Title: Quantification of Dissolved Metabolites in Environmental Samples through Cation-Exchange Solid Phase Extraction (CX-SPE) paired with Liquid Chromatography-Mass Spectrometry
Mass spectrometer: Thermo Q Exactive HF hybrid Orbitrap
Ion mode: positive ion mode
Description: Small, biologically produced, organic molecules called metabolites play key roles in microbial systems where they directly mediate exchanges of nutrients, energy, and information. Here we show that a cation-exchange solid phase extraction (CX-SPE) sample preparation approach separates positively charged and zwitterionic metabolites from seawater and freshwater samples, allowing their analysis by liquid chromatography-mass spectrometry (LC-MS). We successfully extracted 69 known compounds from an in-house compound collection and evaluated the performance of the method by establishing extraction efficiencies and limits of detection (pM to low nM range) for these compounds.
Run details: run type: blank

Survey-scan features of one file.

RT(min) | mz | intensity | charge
0.07 | 122.048 | 5.4e4 | -
0.09 | 86.037 | 1.4e5 | -
0.09 | 71.061 | 1.2e5 | -
0.09 | 115.051 | 1.1e5 | -
0.09 | 101.035 | 7.1e4 | -
0.09 | 113.035 | 5.7e4 | -
0.09 | 163.088 | 4.1e4 | -
0.10 | 70.041 | 4.1e4 | -
0.10 | 127.063 | 3.6e4 | -
0.10 | 172.153 | 2.7e4 | -
0.12 | 144.138 | 1.2e5 | -
0.12 | 123.056 | 1.2e5 | -
0.12 | 89.035 | 1.1e5 | -
0.12 | 98.061 | 1.1e5 | -
0.12 | 128.071 | 8.0e4 | -
0.12 | 150.103 | 5.9e4 | -
0.12 | 155.082 | 4.1e4 | -
0.12 | 82.066 | 4.0e4 | -
0.14 | 339.265 | 1.4e5 | -
0.14 | 460.270 | 1.2e5 | -
0.14 | 381.239 | 1.1e5 | 1
0.14 | 288.207 | 7.9e4 | -
0.14 | 394.190 | 7.6e4 | -
0.14 | 154.098 | 6.5e4 | -
0.14 | 122.072 | 6.5e4 | -
0.14 | 262.144 | 6.4e4 | -
0.14 | 449.265 | 5.3e4 | -
0.14 | 155.087 | 5.0e4 | -
0.14 | 127.050 | 4.9e4 | -
0.14 | 162.907 | 4.4e4 | -
0.14 | 406.190 | 3.7e4 | -
0.14 | 289.249 | 3.6e4 | -
0.14 | 273.254 | 3.5e4 | -
0.14 | 130.050 | 3.5e4 | -
0.14 | 180.102 | 3.3e4 | -
0.15 | 396.395 | 1.4e5 | 1
0.15 | 284.197 | 1.3e5 | -
0.15 | 380.174 | 1.3e5 | -
0.15 | 150.027 | 1.1e5 | -
0.15 | 533.351 | 6.0e4 | -
0.15 | 294.010 | 5.8e4 | -
0.15 | 358.234 | 5.0e4 | -
0.15 | 398.126 | 4.9e4 | -
0.15 | 382.223 | 2.8e4 | -
0.15 | 130.061 | 2.6e4 | -
0.15 | 433.255 | 2.4e4 | -
0.15 | 451.280 | 2.1e4 | -
0.17 | 336.148 | 1.2e5 | -
0.17 | 272.144 | 9.0e4 | -
0.17 | 316.176 | 5.6e4 | -
0.17 | 149.014 | 5.2e4 | -
0.17 | 241.155 | 4.8e4 | -
0.17 | 334.003 | 4.7e4 | -
0.17 | 88.051 | 4.3e4 | -
0.17 | 252.123 | 3.2e4 | -
0.17 | 179.118 | 3.1e4 | -
0.17 | 126.078 | 3.1e4 | -
0.17 | 137.071 | 2.8e4 | -
0.17 | 209.129 | 2.6e4 | -
0.17 | 325.226 | 2.4e4 | -
0.18 | 422.185 | 7.7e4 | -
0.18 | 506.206 | 2.8e4 | -
0.18 | 390.239 | 2.7e4 | -
0.18 | 179.035 | 2.4e4 | -
0.18 | 407.050 | 2.4e4 | -
0.18 | 317.171 | 2.3e4 | -
0.18 | 198.113 | 2.2e4 | -
0.20 | 231.134 | 1.2e5 | -
0.20 | 343.296 | 6.0e4 | -
0.20 | 302.138 | 3.0e4 | -
0.20 | 370.187 | 1.8e4 | -
0.22 | 138.969 | 5.2e4 | -
0.22 | 252.138 | 4.4e4 | -
0.22 | 211.932 | 3.2e4 | -
0.22 | 329.171 | 1.9e4 | -
0.24 | 394.234 | 7.8e4 | 1
0.24 | 336.326 | 5.1e4 | -
0.24 | 438.180 | 3.6e4 | -
0.24 | 298.176 | 3.6e4 | -
0.24 | 190.108 | 3.6e4 | -
0.24 | 212.899 | 2.9e4 | -
0.24 | 475.297 | 2.8e4 | -
0.24 | 194.129 | 2.6e4 | -
0.24 | 334.234 | 2.3e4 | -
0.24 | 212.256 | 2.3e4 | -
0.24 | 353.255 | 2.2e4 | -
0.24 | 245.113 | 2.1e4 | -
0.24 | 226.211 | 2.0e4 | -
0.25 | 144.928 | 4.4e4 | -
0.25 | 300.195 | 3.4e4 | -
0.25 | 78.956 | 3.1e4 | -
0.25 | 286.185 | 3.0e4 | -
0.25 | 371.229 | 2.8e4 | -
0.25 | 462.260 | 2.5e4 | -
0.25 | 297.192 | 2.4e4 | -
0.25 | 391.190 | 2.2e4 | -
0.25 | 177.114 | 2.2e4 | -
0.25 | 164.107 | 2.0e4 | -
0.27 | 60.067 | 4.6e4 | -
0.27 | 304.249 | 3.1e4 | -
